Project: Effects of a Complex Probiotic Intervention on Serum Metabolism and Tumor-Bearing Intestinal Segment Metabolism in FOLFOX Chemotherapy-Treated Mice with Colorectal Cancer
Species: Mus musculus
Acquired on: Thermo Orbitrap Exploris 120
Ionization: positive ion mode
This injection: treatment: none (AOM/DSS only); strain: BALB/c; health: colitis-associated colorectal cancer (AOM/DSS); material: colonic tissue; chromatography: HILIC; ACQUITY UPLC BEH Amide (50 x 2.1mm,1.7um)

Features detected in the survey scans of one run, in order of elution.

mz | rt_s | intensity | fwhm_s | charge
277.826 | 184 | 3.0e5 | 11 | -
477.739 | 184 | 2.8e5 | 10 | -
198.087 | 184 | 2.1e5 | 3 | -
398.769 | 184 | 1.7e5 | 10 | -
322.187 | 184 | 1.6e5 | 5 | -
129.138 | 184 | 1.4e5 | 20 | -
228.159 | 184 | 1.0e5 | 5 | -
112.087 | 185 | 7.2e5 | 20 | -
195.881 | 185 | 5.1e5 | 13 | -
145.108 | 185 | 2.5e5 | 19 | -
267.137 | 185 | 1.6e5 | 3 | -
227.139 | 185 | 1.5e5 | 3 | -
232.000 | 185 | 1.3e5 | 9 | -
239.102 | 185 | 1.1e5 | 5 | -
162.112 | 186 | 1.9e6 | 3 | -
161.092 | 186 | 1.5e6 | 3 | -
127.050 | 186 | 4.4e5 | 4 | -
101.071 | 186 | 2.1e5 | 16 | -
142.086 | 186 | 1.4e5 | 16 | -
71.060 | 186 | 1.4e5 | 19 | -
74.071 | 186 | 1.3e5 | 20 | -
298.813 | 186 | 8.8e5 | 12 | -
300.811 | 186 | 2.7e5 | 12 | -
100.076 | 186 | 1.3e5 | 14 | -
208.156 | 186 | 1.2e5 | 17 | -
215.223 | 186 | 1.1e5 | 23 | -
579.693 | 186 | 1.1e5 | 8 | -
662.679 | 186 | 1.0e5 | 9 | -
256.081 | 187 | 1.5e6 | 3 | 1
171.149 | 187 | 1.1e6 | 61 | -
191.102 | 187 | 5.7e5 | 3 | -
286.105 | 187 | 5.2e5 | 3 | -
354.780 | 187 | 3.3e5 | 10 | -
124.039 | 187 | 2.3e5 | 3 | -
399.765 | 187 | 2.2e5 | 8 | 1
167.081 | 187 | 2.1e5 | 4 | -
306.048 | 187 | 1.9e5 | 3 | -
267.014 | 187 | 1.8e5 | 3 | -
560.725 | 187 | 1.3e5 | 10 | -
615.793 | 187 | 1.2e5 | 5 | -
482.405 | 187 | 1.2e5 | 6 | -
624.724 | 187 | 1.2e5 | 10 | -
623.722 | 187 | 1.1e5 | 4 | -
434.745 | 187 | 1.0e5 | 7 | -
218.138 | 188 | 9.0e5 | 4 | 1
212.852 | 188 | 1.2e5 | 11 | -
415.796 | 188 | 9.8e4 | 6 | -
151.144 | 188 | 1.3e6 | 3 | -
77.079 | 188 | 8.1e5 | 3 | -
317.819 | 188 | 1.9e5 | 9 | -
378.777 | 188 | 1.2e5 | 6 | -
159.194 | 189 | 9.9e5 | 3 | -
83.120 | 189 | 7.2e5 | 3 | -
123.088 | 189 | 6.9e5 | 3 | -
167.244 | 189 | 5.0e5 | 2 | -
216.868 | 189 | 3.4e5 | 14 | -
458.932 | 189 | 1.7e5 | 11 | -
212.139 | 189 | 1.3e5 | 9 | -
296.833 | 189 | 1.2e5 | 10 | -
261.852 | 189 | 1.1e5 | 9 | -
362.952 | 189 | 1.1e5 | 9 | -
177.087 | 190 | 4.8e5 | 4 | -
130.086 | 190 | 4.7e5 | 5 | -
184.073 | 190 | 1.1e5 | 6 | -
139.914 | 190 | 9.1e5 | 18 | -
131.118 | 190 | 5.6e5 | 7 | -
146.081 | 190 | 5.2e5 | 4 | -
282.839 | 190 | 2.2e5 | 11 | -
186.112 | 190 | 1.9e5 | 4 | -
259.140 | 190 | 1.2e5 | 5 | -
196.097 | 191 | 5.1e5 | 3 | -
302.218 | 191 | 2.1e5 | 4 | -
240.866 | 191 | 1.9e5 | 9 | -
160.097 | 192 | 1.9e6 | 6 | 1
245.106 | 192 | 1.5e6 | 4 | 1
90.055 | 192 | 1.4e6 | 4 | -
75.055 | 192 | 6.2e5 | 21 | -
283.062 | 192 | 3.1e5 | 3 | -
184.090 | 192 | 2.9e5 | 4 | -
201.117 | 192 | 2.0e5 | 3 | -
332.031 | 192 | 2.0e5 | 9 | -
276.065 | 192 | 1.7e5 | 9 | -
157.097 | 192 | 1.6e5 | 8 | -
157.061 | 192 | 1.1e5 | 9 | -
277.049 | 192 | 1.1e5 | 10 | -
114.091 | 192 | 1.0e5 | 11 | -
212.091 | 192 | 1.0e5 | 3 | -
143.081 | 193 | 1.1e6 | 4 | -
207.097 | 193 | 7.7e5 | 4 | -
198.076 | 193 | 6.1e5 | 3 | -
172.071 | 193 | 4.1e5 | 4 | -
360.955 | 193 | 3.5e5 | 11 | 1
198.135 | 193 | 3.0e5 | 7 | -
317.193 | 193 | 2.9e5 | 9 | -
179.907 | 193 | 1.8e5 | 9 | -
194.117 | 193 | 1.5e5 | 11 | -
146.092 | 193 | 1.4e5 | 6 | -
144.102 | 193 | 1.2e5 | 4 | -
259.038 | 193 | 1.1e5 | 9 | -
104.070 | 193 | 1.4e6 | 4 | -
294.181 | 193 | 2.7e5 | 4 | -
179.118 | 193 | 2.4e5 | 17 | -
129.113 | 193 | 1.9e5 | 19 | -
245.149 | 193 | 1.4e5 | 9 | -
188.103 | 193 | 1.1e5 | 7 | -
126.102 | 194 | 1.6e6 | 7 | 1
147.076 | 194 | 1.2e6 | 4 | -
148.097 | 194 | 1.2e6 | 9 | 1
230.186 | 194 | 1.1e6 | 5 | 1
159.168 | 194 | 6.0e5 | 20 | -
271.912 | 194 | 4.4e5 | 2 | -
255.938 | 194 | 4.1e5 | 3 | -
160.108 | 194 | 2.8e5 | 5 | -
216.123 | 194 | 2.5e5 | 3 | -
293.894 | 194 | 2.2e5 | 3 | -
198.124 | 194 | 1.9e5 | 18 | -
89.071 | 194 | 1.9e5 | 15 | -
216.134 | 194 | 1.9e5 | 15 | -
87.055 | 194 | 1.4e5 | 20 | -
111.055 | 194 | 1.4e5 | 16 | -
109.076 | 194 | 1.4e5 | 7 | -
245.161 | 194 | 1.2e5 | 4 | -
277.920 | 194 | 1.1e5 | 3 | -
222.988 | 194 | 9.9e4 | 3 | -
125.071 | 195 | 1.4e5 | 16 | -
239.964 | 195 | 1.4e5 | 4 | -
200.894 | 195 | 1.2e5 | 9 | -
266.865 | 195 | 1.2e5 | 8 | -
168.025 | 195 | 1.0e5 | 9 | -
152.070 | 196 | 3.5e5 | 15 | -
136.062 | 196 | 3.4e5 | 9 | -
106.086 | 196 | 2.6e5 | 11 | -
146.980 | 196 | 2.6e5 | 9 | -
88.076 | 196 | 2.0e5 | 11 | -
215.139 | 196 | 1.6e5 | 11 | -
120.081 | 196 | 1.5e5 | 9 | -
184.003 | 196 | 1.2e5 | 7 | -
182.092 | 196 | 1.1e6 | 4 | -
173.103 | 196 | 7.6e5 | 7 | -
144.982 | 196 | 5.0e5 | 10 | -
78.956 | 196 | 4.9e5 | 20 | -
292.175 | 196 | 4.5e5 | 3 | -
123.941 | 196 | 3.0e5 | 7 | -
74.060 | 196 | 1.7e5 | 9 | -
170.117 | 196 | 1.7e5 | 13 | -
163.050 | 196 | 1.6e5 | 9 | -
258.145 | 196 | 1.5e5 | 3 | -
165.065 | 196 | 1.4e5 | 9 | -
276.195 | 196 | 1.0e5 | 9 | -
288.203 | 197 | 2.0e6 | 3 | -
114.066 | 197 | 1.7e6 | 12 | 1
200.103 | 197 | 1.3e6 | 3 | -
89.107 | 197 | 1.3e6 | 10 | -
103.050 | 197 | 1.2e6 | 4 | -
177.087 | 197 | 1.1e6 | 3 | -
276.166 | 197 | 7.6e5 | 4 | 1
157.083 | 197 | 6.4e5 | 3 | -
128.070 | 197 | 6.0e5 | 4 | -
206.102 | 197 | 5.9e5 | 4 | -
248.124 | 197 | 4.8e5 | 2 | -
122.081 | 197 | 4.8e5 | 7 | -
86.096 | 197 | 3.5e5 | 9 | -
156.077 | 197 | 3.4e5 | 4 | -
145.061 | 197 | 3.3e5 | 3 | -
117.102 | 197 | 3.0e5 | 14 | -
239.102 | 197 | 2.9e5 | 3 | -
140.118 | 197 | 2.7e5 | 16 | -
86.060 | 197 | 2.3e5 | 6 | -
180.978 | 197 | 2.0e5 | 10 | -
228.195 | 197 | 1.6e5 | 8 | -
85.076 | 197 | 1.6e5 | 22 | -
213.123 | 197 | 1.5e5 | 8 | -
128.082 | 197 | 1.5e5 | 11 | -
147.113 | 197 | 1.4e5 | 9 | -
164.082 | 197 | 1.4e5 | 4 | -
112.062 | 197 | 1.3e5 | 7 | -
159.076 | 197 | 1.3e5 | 4 | -
139.050 | 197 | 1.2e5 | 9 | -
307.044 | 197 | 1.2e5 | 4 | -
226.180 | 197 | 1.1e5 | 9 | -
112.050 | 197 | 1.1e5 | 14 | -
100.112 | 197 | 1.1e5 | 9 | -
331.209 | 197 | 1.0e5 | 4 | -
247.057 | 198 | 1.8e6 | 2 | -
116.082 | 198 | 1.8e6 | 3 | -
232.165 | 198 | 1.5e6 | 3 | -
291.021 | 198 | 1.3e6 | 2 | -
144.927 | 198 | 1.1e6 | 5 | -
134.018 | 198 | 6.5e5 | 5 | -
216.022 | 198 | 5.0e5 | 3 | -
227.114 | 198 | 4.3e5 | 3 | -
453.122 | 198 | 3.0e5 | 3 | -
184.920 | 198 | 2.9e5 | 3 | -
188.128 | 198 | 2.7e5 | 4 | -
144.077 | 198 | 2.4e5 | 4 | -
189.970 | 198 | 2.3e5 | 5 | -
230.113 | 198 | 1.9e5 | 4 | -
431.141 | 198 | 1.8e5 | 3 | -
357.224 | 198 | 1.8e5 | 4 | -
203.150 | 198 | 1.7e5 | 6 | -
197.139 | 198 | 1.6e5 | 11 | -
155.081 | 198 | 1.4e5 | 9 | -
170.129 | 198 | 1.4e5 | 20 | -
131.081 | 198 | 1.3e5 | 7 | -
269.039 | 199 | 1.3e6 | 3 | -
345.947 | 199 | 1.0e6 | 2 | -
279.975 | 199 | 7.5e5 | 2 | -
250.892 | 199 | 7.1e5 | 18 | -
385.940 | 199 | 5.3e5 | 2 | -
361.979 | 199 | 5.3e5 | 2 | -
451.911 | 199 | 3.5e5 | 2 | -
203.139 | 199 | 2.8e5 | 4 | -
205.118 | 199 | 2.6e5 | 22 | -
266.923 | 199 | 2.0e5 | 18 | -
164.930 | 199 | 1.5e5 | 5 | -
259.249 | 199 | 1.6e5 | 22 | -
115.050 | 199 | 1.2e5 | 5 | -
356.913 | 200 | 1.9e6 | 9 | -
332.952 | 200 | 1.7e6 | 8 | -
364.008 | 200 | 1.3e6 | 3 | -
398.924 | 200 | 1.3e6 | 9 | -
329.007 | 200 | 5.7e5 | 20 | -
469.972 | 200 | 5.6e5 | 3 | -
404.001 | 200 | 5.1e5 | 3 | -
524.903 | 200 | 3.7e5 | 8 | -
568.867 | 200 | 3.0e5 | 8 | -
170.032 | 200 | 2.8e5 | 4 | -
344.984 | 200 | 2.7e5 | 5 | -
87.080 | 200 | 2.7e5 | 4 | -
509.964 | 200 | 2.4e5 | 3 | -
144.985 | 200 | 2.4e5 | 4 | -
533.924 | 200 | 2.3e5 | 3 | -
376.942 | 200 | 2.1e5 | 3 | -
447.990 | 200 | 1.4e5 | 3 | -
202.969 | 200 | 1.4e5 | 5 | -
337.971 | 200 | 1.2e5 | 3 | -
106.971 | 200 | 1.2e5 | 3 | -
178.086 | 200 | 1.0e5 | 3 | -
131.379 | 200 | 1.0e5 | 3 | -
416.197 | 201 | 2.0e6 | 3 | -
258.043 | 201 | 1.1e6 | 3 | -
298.036 | 201 | 1.1e6 | 3 | -
329.092 | 201 | 1.1e6 | 3 | -
307.110 | 201 | 1.1e6 | 3 | -
374.963 | 201 | 1.1e6 | 5 | -
318.900 | 201 | 9.8e5 | 10 | -
449.969 | 201 | 9.5e5 | 3 | -
351.001 | 201 | 9.0e5 | 3 | -
533.951 | 201 | 8.0e5 | 3 | -
210.957 | 201 | 7.8e5 | 7 | -
595.952 | 201 | 7.8e5 | 4 | 1
493.933 | 201 | 7.6e5 | 3 | -
427.963 | 201 | 7.4e5 | 3 | -
471.951 | 201 | 7.2e5 | 3 | -
526.883 | 201 | 7.2e5 | 8 | -
511.970 | 201 | 6.9e5 | 3 | -
438.179 | 201 | 6.3e5 | 3 | -
365.987 | 201 | 5.5e5 | 3 | -
275.160 | 201 | 5.4e5 | 3 | -
617.933 | 201 | 5.4e5 | 3 | -
435.056 | 201 | 5.0e5 | 3 | -
573.970 | 201 | 4.7e5 | 3 | -
369.084 | 201 | 4.6e5 | 3 | -
679.934 | 201 | 4.4e5 | 3 | -
701.916 | 201 | 4.4e5 | 3 | -
785.898 | 201 | 4.0e5 | 3 | -
763.916 | 201 | 3.7e5 | 3 | -
340.046 | 201 | 3.3e5 | 3 | -
665.020 | 201 | 3.2e5 | 3 | -
555.933 | 201 | 3.2e5 | 3 | -
869.881 | 201 | 3.1e5 | 3 | -
847.897 | 201 | 2.8e5 | 3 | -
639.916 | 201 | 2.8e5 | 3 | -
366.982 | 201 | 2.7e5 | 3 | -
158.030 | 201 | 2.7e5 | 3 | -
72.056 | 201 | 2.6e5 | 4 | -
155.056 | 201 | 2.5e5 | 3 | -
953.862 | 201 | 2.4e5 | 3 | -
456.966 | 201 | 2.3e5 | 7 | -
301.010 | 201 | 2.1e5 | 3 | -
931.880 | 201 | 2.0e5 | 3 | -
531.972 | 201 | 2.0e5 | 3 | -
427.987 | 201 | 1.9e5 | 3 | -
496.958 | 201 | 1.9e5 | 3 | -
699.937 | 201 | 1.8e5 | 3 | -
586.890 | 201 | 1.7e5 | 7 | -
743.872 | 201 | 1.7e5 | 4 | -
472.947 | 201 | 1.5e5 | 3 | -
446.011 | 201 | 1.4e5 | 3 | -
593.972 | 201 | 1.4e5 | 3 | -
1015.862 | 201 | 1.4e5 | 3 | -
615.955 | 201 | 1.2e5 | 3 | -
344.005 | 201 | 1.2e5 | 3 | -
761.937 | 201 | 1.2e5 | 3 | -
894.985 | 201 | 1.1e5 | 3 | -
132.085 | 201 | 1.5e6 | 6 | -
548.864 | 201 | 6.9e5 | 8 | -
462.878 | 201 | 5.7e5 | 8 | -
630.868 | 201 | 4.2e5 | 8 | -
486.840 | 201 | 3.6e5 | 9 | -
530.828 | 201 | 3.3e5 | 8 | -
694.847 | 201 | 3.0e5 | 7 | -
414.955 | 201 | 2.2e5 | 8 | -
1037.841 | 201 | 2.0e5 | 3 | -
723.898 | 201 | 1.9e5 | 3 | -
575.936 | 201 | 1.9e5 | 3 | -
146.019 | 201 | 1.8e5 | 3 | -
551.975 | 201 | 1.7e5 | 3 | -
577.914 | 201 | 1.7e5 | 3 | -
599.899 | 201 | 1.6e5 | 3 | -
212.936 | 201 | 1.3e5 | 3 | -
380.874 | 202 | 1.6e6 | 9 | -
422.885 | 202 | 1.6e6 | 9 | 1
446.846 | 202 | 1.1e6 | 9 | -
486.864 | 202 | 1.1e6 | 9 | -
400.903 | 202 | 8.9e5 | 9 | -
438.916 | 202 | 7.5e5 | 9 | -
464.882 | 202 | 6.2e5 | 8 | -
504.888 | 202 | 4.9e5 | 9 | -
738.810 | 202 | 2.9e5 | 7 | -
506.867 | 202 | 2.7e5 | 8 | -
882.814 | 202 | 1.9e5 | 4 | -
142.086 | 202 | 1.8e5 | 7 | -
636.793 | 202 | 1.4e5 | 7 | -
460.924 | 202 | 1.3e5 | 7 | -
424.864 | 203 | 1.4e6 | 8 | -
402.882 | 203 | 1.4e6 | 9 | -
632.847 | 203 | 7.2e5 | 8 | -
508.846 | 203 | 7.2e5 | 8 | -
262.981 | 203 | 5.4e5 | 22 | -
484.885 | 203 | 4.4e5 | 8 | -
528.849 | 203 | 4.0e5 | 8 | -
552.810 | 203 | 3.0e5 | 7 | -
482.906 | 203 | 2.5e5 | 8 | -
566.888 | 203 | 1.6e5 | 8 | -
118.061 | 203 | 1.5e6 | 7 | -
570.847 | 203 | 1.0e6 | 8 | 1
654.829 | 203 | 7.8e5 | 8 | 1
546.886 | 203 | 5.0e5 | 8 | -
160.133 | 203 | 4.7e5 | 3 | -
462.902 | 203 | 4.3e5 | 8 | -
252.928 | 203 | 4.0e5 | 8 | -
296.918 | 203 | 3.9e5 | 7 | -
652.849 | 203 | 3.8e5 | 8 | 1
822.792 | 203 | 3.5e5 | 7 | -
358.892 | 203 | 3.0e5 | 7 | -
628.889 | 203 | 2.7e5 | 8 | -
1052.757 | 203 | 2.6e5 | 6 | -
610.864 | 203 | 2.5e5 | 8 | -
516.974 | 203 | 2.2e5 | 5 | -
274.900 | 203 | 2.2e5 | 3 | -
714.849 | 203 | 2.1e5 | 7 | -
612.830 | 203 | 2.0e5 | 6 | -
588.870 | 203 | 1.9e5 | 8 | -
544.881 | 203 | 1.9e5 | 8 | -
330.009 | 203 | 1.9e5 | 7 | -
631.865 | 203 | 1.8e5 | 5 | -
438.859 | 203 | 1.6e5 | 11 | -
102.091 | 204 | 1.9e6 | 16 | -
676.811 | 204 | 6.2e5 | 7 | -
716.830 | 204 | 6.0e5 | 8 | 1
884.793 | 204 | 4.6e5 | 6 | 1
800.810 | 204 | 4.4e5 | 8 | -
698.793 | 204 | 4.4e5 | 7 | -
380.899 | 204 | 3.9e5 | 9 | -
411.010 | 204 | 3.9e5 | 15 | -
906.774 | 204 | 3.6e5 | 5 | -
692.868 | 204 | 3.0e5 | 6 | -
798.832 | 204 | 2.6e5 | 6 | -
614.810 | 204 | 2.6e5 | 8 | -
608.886 | 204 | 2.5e5 | 7 | -
883.812 | 204 | 2.5e5 | 6 | -
544.906 | 204 | 2.5e5 | 7 | -
208.938 | 204 | 2.4e5 | 8 | -
760.792 | 204 | 2.3e5 | 7 | -
377.022 | 204 | 2.3e5 | 5 | -
736.832 | 204 | 2.2e5 | 7 | -
778.828 | 204 | 2.2e5 | 6 | -
796.852 | 204 | 2.1e5 | 7 | -
966.795 | 204 | 2.0e5 | 5 | -
904.796 | 204 | 2.0e5 | 7 | -
734.852 | 204 | 1.9e5 | 7 | -
626.911 | 204 | 1.8e5 | 7 | -
522.924 | 204 | 1.8e5 | 8 | -
758.814 | 204 | 1.7e5 | 7 | -
782.774 | 204 | 1.7e5 | 7 | -
880.834 | 204 | 1.6e5 | 7 | -
509.842 | 204 | 1.6e5 | 9 | -
844.772 | 204 | 1.4e5 | 5 | -
118.086 | 205 | 1.7e6 | 7 | -
203.139 | 205 | 1.5e6 | 3 | -
359.888 | 205 | 6.8e5 | 9 | -
247.004 | 205 | 5.8e5 | 22 | -
592.829 | 205 | 5.4e5 | 8 | 1
480.927 | 205 | 4.4e5 | 8 | -
441.891 | 205 | 3.7e5 | 7 | -
590.850 | 205 | 3.1e5 | 8 | -
968.776 | 205 | 3.1e5 | 6 | -
426.987 | 205 | 3.0e5 | 7 | -
372.887 | 205 | 2.5e5 | 7 | -
